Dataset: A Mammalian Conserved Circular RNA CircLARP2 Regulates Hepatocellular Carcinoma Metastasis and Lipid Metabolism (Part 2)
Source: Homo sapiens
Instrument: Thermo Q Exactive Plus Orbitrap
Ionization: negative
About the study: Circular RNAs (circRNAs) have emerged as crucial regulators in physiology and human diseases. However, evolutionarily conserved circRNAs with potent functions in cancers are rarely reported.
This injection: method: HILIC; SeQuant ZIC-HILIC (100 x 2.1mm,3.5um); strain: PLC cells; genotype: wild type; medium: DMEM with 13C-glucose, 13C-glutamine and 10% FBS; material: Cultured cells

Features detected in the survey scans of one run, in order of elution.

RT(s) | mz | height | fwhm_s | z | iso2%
563 | 586.524 | 2.0e5 | 3 | 1 | -
563 | 600.571 | 2.8e5 | 3 | 1 | -
564 | 854.592 | 4.1e5 | 2 | 1 | 47
564 | 724.529 | 3.5e5 | 4 | - | -
564 | 608.526 | 3.5e5 | 2 | 1 | 30
564 | 857.603 | 3.2e5 | 2 | 1 | 61
564 | 774.543 | 2.3e5 | 3 | 1 | 32
564 | 869.644 | 2.0e5 | 2 | 1 | 103
564 | 766.539 | 1.9e5 | 5 | 1 | -
564 | 867.637 | 1.7e5 | 2 | - | -
564 | 868.640 | 1.7e5 | 2 | - | -
565 | 736.529 | 2.7e5 | 3 | 1 | 17
565 | 701.523 | 1.7e5 | 3 | 1 | 11
565 | 748.529 | 1.0e6 | 3 | 1 | 23
565 | 698.513 | 8.8e5 | 3 | 1 | 12
565 | 751.539 | 5.1e5 | 3 | 1 | 26
565 | 761.577 | 2.3e5 | 5 | - | -
565 | 759.565 | 1.6e5 | 3 | 1 | -
566 | 845.642 | 2.6e5 | 2 | 1 | 89
566 | 844.639 | 1.8e5 | 2 | - | -
566 | 849.656 | 1.6e5 | 2 | 1 | 49
566 | 833.603 | 8.4e5 | 2 | 1 | 60
566 | 830.593 | 6.1e5 | 2 | 1 | 55
566 | 843.636 | 1.9e5 | 2 | - | -
569 | 807.587 | 3.7e5 | 7 | 1 | -
569 | 804.577 | 3.6e5 | 7 | 1 | -
569 | 817.620 | 2.9e5 | 8 | 1 | 106
569 | 821.634 | 2.3e5 | 8 | 1 | 47
569 | 792.555 | 2.3e5 | 2 | 1 | 33
569 | 816.617 | 2.2e5 | 8 | - | -
569 | 815.614 | 1.9e5 | 8 | - | -
570 | 724.529 | 2.6e5 | 2 | 1 | 22
570 | 736.529 | 2.2e5 | 2 | 1 | 17
572 | 769.550 | 8.2e5 | 4 | 1 | 44
572 | 780.588 | 3.3e5 | 4 | - | -
572 | 778.583 | 3.2e5 | 4 | - | -
572 | 781.591 | 3.0e5 | 4 | 1 | 87
572 | 779.586 | 2.7e5 | 4 | - | -
572 | 776.577 | 2.1e5 | 4 | 1 | -
572 | 774.541 | 2.5e5 | 3 | 1 | -
573 | 843.636 | 1.9e5 | 3 | - | -
573 | 844.639 | 1.8e5 | 3 | - | -
573 | 833.603 | 4.1e5 | 3 | 1 | 58
573 | 830.593 | 3.6e5 | 3 | 1 | 51
573 | 845.642 | 2.4e5 | 3 | 1 | 91
575 | 750.542 | 4.4e5 | 3 | 1 | 19
575 | 757.590 | 4.3e5 | 3 | 1 | 84
575 | 755.586 | 3.3e5 | 3 | - | -
575 | 754.582 | 2.7e5 | 3 | - | -
575 | 761.606 | 2.5e5 | 3 | 1 | 34
575 | 838.595 | 2.0e5 | 2 | 1 | -
575 | 752.576 | 1.8e5 | 3 | - | -
575 | 134.895 | 4.2e5 | 3 | - | -
575 | 756.588 | 3.3e5 | 3 | - | -
576 | 729.568 | 5.2e5 | 4 | - | -
576 | 730.571 | 4.1e5 | 4 | - | -
576 | 727.562 | 3.6e5 | 3 | - | -
576 | 726.558 | 3.1e5 | 3 | - | -
576 | 725.555 | 2.0e5 | 3 | - | -
577 | 719.534 | 8.4e5 | 3 | 1 | 30
577 | 731.574 | 5.4e5 | 3 | 1 | 69
577 | 728.565 | 4.3e5 | 3 | - | -
577 | 735.588 | 1.9e5 | 3 | 1 | 53
577 | 724.553 | 1.8e5 | 3 | - | -
578 | 581.526 | 1.8e5 | 3 | 1 | 9
578 | 775.598 | 5.7e5 | 3 | 1 | 28
579 | 724.528 | 3.9e5 | 2 | 1 | 14
579 | 518.385 | 2.4e5 | 2 | 1 | 7
580 | 814.597 | 4.2e5 | 3 | 1 | 25
580 | 792.555 | 4.4e5 | 3 | 1 | 26
581 | 584.526 | 1.9e5 | 2 | 1 | 10
581 | 856.569 | 2.0e5 | 3 | 1 | 22
583 | 762.564 | 2.2e5 | 3 | 1 | 9
583 | 753.555 | 8.6e5 | 3 | 1 | 40
583 | 821.602 | 3.7e5 | 3 | 1 | 47
583 | 818.592 | 2.8e5 | 3 | 1 | 45
583 | 765.596 | 2.5e5 | 3 | 1 | 87
583 | 831.635 | 2.1e5 | 3 | 1 | 109
584 | 116.921 | 4.2e5 | 19 | - | -
584 | 818.533 | 2.6e5 | 3 | 1 | 15
584 | 132.868 | 1.6e5 | 12 | - | -
585 | 768.555 | 1.7e5 | 6 | 1 | -
585 | 248.960 | 1.6e5 | 3 | - | -
586 | 816.613 | 4.4e5 | 3 | 1 | 26
586 | 819.624 | 2.8e5 | 3 | 1 | 35
587 | 858.585 | 1.9e5 | 5 | 1 | 24
587 | 803.641 | 4.8e5 | 4 | 1 | 108
587 | 801.634 | 3.2e5 | 4 | - | -
587 | 802.638 | 2.7e5 | 4 | - | -
587 | 800.631 | 1.9e5 | 4 | - | -
587 | 799.627 | 1.7e5 | 4 | - | -
588 | 793.608 | 6.9e5 | 3 | 1 | 26
588 | 807.654 | 4.0e5 | 4 | 1 | 47
589 | 764.582 | 2.9e5 | 3 | 1 | -
589 | 779.632 | 1.8e5 | 3 | 1 | 70
590 | 777.625 | 1.7e5 | 3 | - | -
590 | 726.545 | 1.1e6 | 4 | 1 | 17
590 | 729.555 | 3.2e5 | 4 | 1 | -
590 | 710.563 | 2.1e5 | 3 | - | -
590 | 794.571 | 1.9e5 | 3 | 1 | -
590 | 713.573 | 3.4e5 | 3 | - | -
590 | 714.576 | 3.0e5 | 3 | - | -
590 | 717.586 | 2.5e5 | 3 | 1 | -
591 | 712.569 | 2.6e5 | 4 | - | -
591 | 703.539 | 6.3e5 | 4 | 1 | 26
591 | 715.579 | 3.6e5 | 3 | 1 | -
591 | 711.566 | 2.6e5 | 3 | - | -
591 | 769.520 | 2.1e5 | 4 | 1 | -
592 | 102.932 | 4.8e5 | 6 | 1 | -
592 | 131.944 | 3.2e5 | 6 | 1 | -
592 | 159.975 | 2.5e5 | 6 | 1 | -
592 | 768.517 | 4.5e5 | 4 | - | -
592 | 730.537 | 1.7e5 | 3 | 1 | 30
592 | 116.928 | 7.4e5 | 7 | - | -
592 | 132.868 | 1.8e5 | 4 | - | -
592 | 316.948 | 3.7e5 | 3 | 1 | -
593 | 248.960 | 6.2e5 | 3 | 1 | -
593 | 180.973 | 3.5e5 | 3 | - | -
593 | 217.952 | 2.1e5 | 14 | - | -
593 | 395.389 | 3.3e5 | 2 | 1 | 22
594 | 612.548 | 2.0e5 | 3 | - | -
594 | 610.541 | 7.4e5 | 3 | 1 | -
594 | 863.640 | 5.9e5 | 3 | 1 | 39
594 | 861.633 | 4.6e5 | 3 | 1 | -
594 | 858.623 | 4.1e5 | 3 | 1 | 78
594 | 768.555 | 2.2e5 | 3 | 1 | 30
594 | 622.582 | 2.0e5 | 2 | 1 | -
594 | 624.588 | 1.9e5 | 3 | - | -
597 | 832.608 | 7.3e5 | 4 | 1 | 51
597 | 835.618 | 6.4e5 | 4 | 1 | 63
597 | 847.658 | 5.4e5 | 5 | 1 | 91
597 | 846.655 | 4.3e5 | 4 | - | -
597 | 845.651 | 3.8e5 | 5 | - | -
597 | 844.648 | 3.5e5 | 4 | - | -
597 | 851.671 | 3.1e5 | 5 | 1 | 49
597 | 843.645 | 2.4e5 | 5 | - | -
597 | 842.641 | 2.2e5 | 5 | - | -
600 | 806.592 | 3.7e5 | 3 | 1 | 20
602 | 118.030 | 2.4e5 | 10 | 1 | -
602 | 520.910 | 3.0e5 | 3 | - | -
602 | 132.868 | 2.7e5 | 6 | - | -
602 | 238.932 | 1.9e5 | 3 | - | -
602 | 588.898 | 1.8e5 | 2 | 1 | -
602 | 306.919 | 1.8e5 | 3 | - | -
604 | 923.648 | 2.8e5 | 3 | 1 | 34
604 | 855.660 | 6.4e5 | 3 | 1 | 36
605 | 668.547 | 1.7e5 | 4 | - | -
607 | 747.565 | 4.0e5 | 3 | 1 | 58
607 | 759.605 | 2.5e5 | 3 | 1 | 86
607 | 758.602 | 2.3e5 | 3 | - | -
607 | 756.595 | 2.2e5 | 3 | - | -
607 | 757.599 | 2.1e5 | 3 | - | -
607 | 812.543 | 3.5e5 | 5 | 1 | 32
608 | 116.921 | 8.6e5 | 9 | - | -
608 | 829.644 | 3.1e5 | 3 | 1 | 37
609 | 803.629 | 3.2e5 | 3 | 1 | 32
609 | 245.983 | 1.9e5 | 33 | - | -
612 | 609.557 | 4.6e5 | 3 | 1 | -
612 | 884.600 | 2.8e5 | 3 | 1 | -
612 | 695.504 | 1.7e5 | 3 | 1 | 16
612 | 816.613 | 7.2e5 | 3 | 1 | 24
612 | 173.962 | 1.9e5 | 32 | - | -
614 | 129.976 | 2.1e5 | 6 | - | -
615 | 200.859 | 2.0e5 | 4 | - | -
616 | 132.868 | 4.5e5 | 11 | - | -
616 | 376.903 | 2.0e5 | 3 | - | -
616 | 116.921 | 1.1e6 | 9 | 1 | -
616 | 656.885 | 8.4e5 | 4 | 1 | 5
616 | 724.873 | 4.9e5 | 4 | 1 | -
616 | 442.894 | 4.5e5 | 5 | - | -
616 | 510.881 | 3.9e5 | 5 | 1 | 29
616 | 117.919 | 3.3e5 | 23 | - | -
616 | 578.869 | 2.9e5 | 3 | 1 | 36
616 | 792.860 | 2.6e5 | 4 | 1 | -
616 | 132.942 | 2.1e5 | 4 | - | -
616 | 646.856 | 2.1e5 | 3 | 1 | 31
617 | 129.976 | 3.3e5 | 10 | - | -
618 | 886.616 | 2.7e5 | 3 | 1 | 27
618 | 121.029 | 3.1e5 | 20 | - | -
618 | 818.629 | 5.0e5 | 3 | 1 | 24
618 | 821.638 | 2.5e5 | 3 | 1 | 67
618 | 223.798 | 1.7e5 | 1 | - | -
619 | 160.892 | 1.7e5 | 7 | - | -
620 | 792.613 | 1.9e5 | 3 | 1 | -
621 | 843.660 | 3.5e5 | 4 | 1 | 29
622 | 217.952 | 2.7e5 | 32 | - | -
623 | 131.944 | 9.2e5 | 26 | - | -
623 | 728.560 | 6.9e5 | 3 | 1 | 23
623 | 159.975 | 6.7e5 | 27 | - | -
623 | 128.950 | 3.4e5 | 17 | - | -
623 | 132.942 | 2.1e5 | 4 | - | -
623 | 731.570 | 1.7e5 | 4 | 1 | 76
623 | 690.604 | 1.0e6 | 3 | 1 | 51
623 | 694.618 | 5.9e5 | 3 | 1 | 75
623 | 132.868 | 5.6e5 | 17 | - | -
623 | 776.551 | 3.9e5 | 2 | 1 | 43
623 | 796.548 | 3.2e5 | 3 | 1 | 26
623 | 664.589 | 2.5e5 | 3 | 1 | -
623 | 887.566 | 2.3e5 | 32 | 1 | -
623 | 782.570 | 1.9e5 | 2 | 1 | 38
623 | 804.581 | 1.7e5 | 1 | 1 | 43
623 | 706.657 | 1.7e5 | 2 | 1 | 88
623 | 701.512 | 1.6e5 | 11 | 1 | -
624 | 117.919 | 2.9e5 | 4 | - | -
624 | 134.047 | 2.1e5 | 32 | - | -
624 | 113.926 | 1.8e5 | 18 | - | -
625 | 148.061 | 7.0e5 | 30 | - | -
625 | 156.981 | 2.7e5 | 17 | - | -
627 | 664.589 | 2.4e5 | 3 | 1 | 55
628 | 129.976 | 3.6e5 | 4 | - | -
628 | 120.066 | 2.3e5 | 20 | - | -
628 | 865.656 | 1.8e5 | 3 | 1 | 60
629 | 860.639 | 2.2e5 | 2 | 1 | 46
629 | 879.703 | 1.8e5 | 2 | 1 | 49
629 | 423.421 | 1.7e5 | 3 | 1 | -
630 | 104.954 | 2.4e5 | 12 | - | -
632 | 860.693 | 2.7e5 | 3 | 1 | 47
634 | 102.957 | 7.7e5 | 13 | - | -
634 | 674.843 | 1.9e5 | 5 | 1 | -
634 | 442.894 | 9.1e5 | 7 | - | -
634 | 374.906 | 9.0e5 | 7 | 1 | -
634 | 792.860 | 8.8e5 | 4 | - | -
634 | 578.869 | 8.3e5 | 6 | 1 | -
634 | 334.906 | 7.4e5 | 8 | - | -
634 | 249.964 | 6.4e5 | 11 | - | -
634 | 453.926 | 4.8e5 | 7 | - | -
634 | 521.913 | 4.3e5 | 6 | - | -
634 | 714.844 | 4.2e5 | 5 | 1 | 39
634 | 333.938 | 3.6e5 | 7 | - | -
634 | 170.944 | 3.1e5 | 9 | - | -
634 | 284.877 | 3.1e5 | 7 | - | -
634 | 104.954 | 3.0e5 | 4 | - | -
634 | 265.950 | 2.9e5 | 8 | - | -
634 | 512.878 | 2.9e5 | 5 | - | -
634 | 606.856 | 2.7e5 | 6 | - | -
634 | 444.891 | 2.7e5 | 7 | - | -
634 | 250.964 | 2.5e5 | 8 | - | -
634 | 430.925 | 2.1e5 | 11 | 1 | -
634 | 537.900 | 2.1e5 | 5 | - | -
634 | 492.915 | 2.0e5 | 7 | - | -
634 | 386.939 | 2.0e5 | 7 | - | -
634 | 197.963 | 1.7e5 | 8 | - | -
634 | 560.902 | 1.7e5 | 4 | - | -
634 | 296.890 | 1.6e5 | 5 | - | -
634 | 317.951 | 7.1e5 | 8 | - | -
634 | 860.848 | 4.8e5 | 4 | 1 | 10
634 | 538.868 | 4.2e5 | 6 | 1 | -
634 | 928.835 | 3.3e5 | 4 | 1 | -
634 | 318.952 | 2.6e5 | 8 | - | -
634 | 782.831 | 2.5e5 | 6 | 1 | 45
634 | 222.841 | 2.3e5 | 8 | - | -
634 | 850.818 | 2.2e5 | 4 | - | -
634 | 312.909 | 1.9e5 | 6 | 1 | -
635 | 646.856 | 5.9e5 | 5 | 1 | 32
635 | 200.859 | 2.7e5 | 7 | - | -
635 | 469.913 | 2.4e5 | 6 | - | -
635 | 510.881 | 9.0e5 | 4 | 1 | -
635 | 102.957 | 7.1e5 | 3 | - | -
635 | 402.894 | 6.3e5 | 11 | - | -
635 | 129.976 | 5.4e5 | 8 | - | -
635 | 240.929 | 4.8e5 | 8 | - | -
635 | 226.963 | 4.8e5 | 17 | - | -
635 | 308.916 | 4.7e5 | 7 | - | -
635 | 266.919 | 4.4e5 | 15 | 1 | -
635 | 470.881 | 4.3e5 | 8 | 1 | -
635 | 102.938 | 3.1e5 | 26 | - | -
635 | 424.928 | 2.9e5 | 6 | - | -
635 | 117.919 | 2.9e5 | 9 | - | -
635 | 580.866 | 2.7e5 | 4 | - | -
635 | 288.953 | 2.6e5 | 7 | - | -
635 | 376.903 | 2.6e5 | 6 | - | -
635 | 132.942 | 2.2e5 | 13 | - | -
635 | 401.925 | 2.1e5 | 6 | - | -
635 | 657.889 | 2.1e5 | 6 | 1 | -
635 | 454.927 | 2.1e5 | 6 | - | -
635 | 356.940 | 2.0e5 | 6 | - | -
635 | 362.938 | 2.0e5 | 15 | - | -
636 | 121.029 | 3.8e5 | 25 | - | -
638 | 862.693 | 1.9e5 | 5 | - | -
638 | 858.679 | 9.3e5 | 4 | - | -
638 | 925.663 | 6.2e5 | 5 | 1 | 33
638 | 873.729 | 2.0e5 | 4 | - | -
638 | 869.716 | 1.8e5 | 4 | 1 | 97
639 | 859.682 | 5.3e5 | 4 | 1 | 74
639 | 863.696 | 2.9e5 | 4 | - | -
640 | 993.651 | 2.4e5 | 6 | - | -
641 | 129.976 | 2.3e5 | 2 | - | -
643 | 173.962 | 1.9e5 | 12 | - | -
643 | 831.660 | 8.6e5 | 3 | - | -
644 | 832.664 | 4.2e5 | 4 | 1 | 21
644 | 899.647 | 3.7e5 | 4 | 1 | -
644 | 967.635 | 2.1e5 | 4 | - | -
644 | 835.674 | 1.8e5 | 3 | - | -
645 | 132.942 | 1.8e5 | 6 | - | -
646 | 148.061 | 6.2e5 | 25 | - | -
646 | 134.047 | 1.9e5 | 25 | - | -
647 | 159.975 | 6.2e5 | 25 | - | -
647 | 121.029 | 4.0e5 | 58 | 1 | -
647 | 117.919 | 3.6e5 | 7 | - | -
647 | 156.981 | 2.9e5 | 11 | - | -
647 | 117.928 | 2.3e5 | 18 | - | -
647 | 113.926 | 2.0e5 | 12 | - | -
649 | 132.942 | 2.5e5 | 3 | - | -
649 | 657.889 | 3.7e5 | 8 | - | -
649 | 430.925 | 2.1e5 | 13 | - | -
650 | 132.942 | 2.1e5 | 2 | - | -
652 | 538.868 | 4.2e5 | 17 | - | -
652 | 606.856 | 3.2e5 | 13 | - | -
652 | 284.877 | 3.1e5 | 13 | - | -
652 | 222.841 | 2.1e5 | 14 | - | -
653 | 850.819 | 3.7e5 | 7 | - | -
653 | 362.938 | 2.6e5 | 9 | - | -
653 | 132.923 | 1.9e5 | 3 | - | -
653 | 918.807 | 1.9e5 | 7 | - | -
653 | 846.660 | 1.8e5 | 2 | 1 | 15
653 | 131.944 | 8.8e5 | 22 | - | -
653 | 334.906 | 7.0e5 | 36 | 1 | -
653 | 132.868 | 6.8e5 | 17 | - | -
653 | 402.894 | 6.4e5 | 33 | - | -
653 | 470.881 | 4.9e5 | 35 | - | -
653 | 113.989 | 4.7e5 | 30 | - | -
653 | 266.919 | 4.4e5 | 17 | - | -
653 | 226.963 | 4.1e5 | 37 | - | -
653 | 117.919 | 3.5e5 | 13 | - | -
653 | 104.954 | 3.5e5 | 14 | - | -
653 | 386.940 | 2.9e5 | 9 | - | -
653 | 132.942 | 2.9e5 | 3 | - | -
653 | 674.843 | 2.2e5 | 8 | - | -
653 | 160.974 | 1.9e5 | 4 | - | -
653 | 996.822 | 2.0e5 | 8 | - | -
654 | 128.950 | 4.1e5 | 33 | - | -
657 | 160.892 | 3.5e5 | 23 | - | -
657 | 158.986 | 1.7e5 | 4 | - | -
658 | 102.932 | 1.1e6 | 1 | - | -
658 | 102.957 | 9.5e5 | 22 | - | -
658 | 132.868 | 6.3e5 | 8 | - | -
659 | 692.620 | 9.3e5 | 3 | 1 | 41
659 | 696.634 | 4.7e5 | 2 | 1 | 73
659 | 708.674 | 3.5e5 | 3 | 1 | 72
659 | 778.566 | 3.0e5 | 4 | 1 | 58
659 | 706.667 | 2.6e5 | 3 | - | -
659 | 702.654 | 2.2e5 | 2 | 1 | 97
659 | 707.670 | 2.0e5 | 3 | - | -
659 | 782.579 | 1.9e5 | 4 | 1 | 91
659 | 682.591 | 1.8e5 | 3 | 1 | 42
659 | 712.687 | 1.8e5 | 2 | 1 | 42
659 | 700.648 | 1.7e5 | 3 | 1 | -
662 | 845.676 | 1.8e5 | 4 | 1 | -
665 | 666.604 | 2.9e5 | 3 | 1 | 44
666 | 492.915 | 3.2e5 | 22 | - | -
667 | 117.919 | 3.3e5 | 14 | - | -
667 | 648.853 | 2.7e5 | 18 | - | -
668 | 102.957 | 9.1e5 | 2 | - | -
668 | 131.944 | 8.2e5 | 16 | - | -
668 | 646.856 | 8.0e5 | 18 | - | -
668 | 129.976 | 7.7e5 | 25 | - | -
668 | 308.916 | 6.7e5 | 36 | 1 | -
668 | 132.868 | 6.4e5 | 7 | - | -
668 | 240.929 | 6.2e5 | 36 | - | -
668 | 714.844 | 6.2e5 | 17 | - | -
668 | 148.061 | 5.4e5 | 10 | - | -
668 | 333.938 | 5.2e5 | 35 | 1 | -
668 | 100.926 | 4.7e5 | 33 | - | -
668 | 782.831 | 4.7e5 | 17 | - | -
668 | 928.835 | 4.6e5 | 17 | - | -
668 | 265.950 | 4.1e5 | 17 | - | -
668 | 512.878 | 3.9e5 | 14 | - | -
668 | 376.903 | 3.8e5 | 17 | - | -
668 | 424.928 | 3.7e5 | 19 | - | -
668 | 401.925 | 3.7e5 | 13 | - | -
668 | 444.890 | 3.6e5 | 18 | - | -
668 | 356.940 | 3.4e5 | 18 | - | -
668 | 537.900 | 3.3e5 | 18 | - | -
668 | 250.964 | 3.2e5 | 25 | - | -
668 | 200.859 | 3.0e5 | 4 | - | -
668 | 850.819 | 2.8e5 | 16 | - | -
668 | 197.963 | 2.8e5 | 35 | - | -
668 | 454.927 | 2.7e5 | 16 | - | -
668 | 296.890 | 2.3e5 | 16 | - | -
668 | 918.807 | 2.2e5 | 4 | 1 | -
668 | 220.965 | 1.9e5 | 18 | - | -
668 | 716.841 | 1.9e5 | 17 | - | -
668 | 263.012 | 1.8e5 | 7 | - | -
668 | 222.841 | 1.8e5 | 11 | - | -
668 | 215.921 | 1.7e5 | 9 | - | -
668 | 298.887 | 1.7e5 | 17 | - | -
668 | 132.923 | 1.6e5 | 6 | - | -
669 | 318.952 | 3.5e5 | 32 | - | -
669 | 568.840 | 2.0e5 | 12 | - | -
669 | 223.798 | 1.8e5 | 1 | - | -
671 | 102.957 | 8.3e5 | 2 | - | -
671 | 590.902 | 2.4e5 | 16 | - | -
671 | 673.875 | 2.0e5 | 16 | - | -
672 | 860.848 | 7.1e5 | 18 | - | -
672 | 134.865 | 4.1e5 | 55 | - | -
672 | 580.866 | 4.0e5 | 18 | 1 | -
672 | 469.913 | 3.7e5 | 19 | - | -
672 | 725.876 | 2.7e5 | 12 | - | -
672 | 775.550 | 2.4e5 | 14 | 1 | -
672 | 234.981 | 1.7e5 | 11 | - | -
